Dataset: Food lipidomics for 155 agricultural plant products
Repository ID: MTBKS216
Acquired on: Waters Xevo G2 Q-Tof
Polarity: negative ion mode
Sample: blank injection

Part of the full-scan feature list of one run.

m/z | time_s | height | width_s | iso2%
146.941 | 856 | 2.4e2 | 2 | -
210.900 | 856 | 2.2e2 | 1 | -
142.881 | 856 | 2.1e2 | 2 | -
221.844 | 856 | 2.0e2 | 2 | -
125.898 | 856 | 1.4e2 | 3 | -
168.904 | 856 | 3.2e2 | 2 | -
141.862 | 856 | 2.0e2 | 5 | -
144.880 | 856 | 1.8e2 | 1 | -
102.947 | 857 | 2.7e2 | 3 | -
106.038 | 857 | 3.5e2 | 1 | -
166.907 | 857 | 2.2e2 | 4 | -
184.917 | 857 | 1.7e2 | 5 | -
341.045 | 857 | 4.1e2 | 2 | -
162.839 | 857 | 3.0e2 | 3 | -
178.976 | 858 | 4.5e2 | 3 | -
194.078 | 858 | 1.2e2 | 2 | -
322.711 | 858 | 3.5e2 | 2 | -
144.878 | 858 | 1.2e2 | 2 | -
106.042 | 858 | 1.7e2 | 1 | -
278.741 | 858 | 3.0e2 | 3 | -
189.858 | 859 | 3.3e2 | 3 | -
184.948 | 859 | 2.3e2 | 2 | -
123.903 | 859 | 2.0e2 | 1 | -
252.996 | 859 | 1.5e2 | 2 | -
223.795 | 859 | 2.4e2 | 4 | -
144.882 | 859 | 2.7e2 | 3 | -
137.009 | 860 | 3.8e2 | 2 | -
168.887 | 860 | 3.5e2 | 2 | -
219.846 | 860 | 3.3e2 | 2 | -
178.979 | 860 | 4.9e2 | 1 | -
146.879 | 860 | 3.4e2 | 2 | -
106.038 | 860 | 2.8e2 | 2 | -
203.938 | 860 | 1.4e2 | 2 | -
182.955 | 861 | 2.0e2 | 2 | -
205.937 | 861 | 2.5e2 | 1 | -
252.994 | 861 | 2.5e2 | 2 | -
226.893 | 861 | 1.2e2 | 3 | -
341.051 | 861 | 3.3e2 | 4 | -
232.768 | 862 | 1.8e2 | 3 | -
174.962 | 862 | 1.8e2 | 2 | -
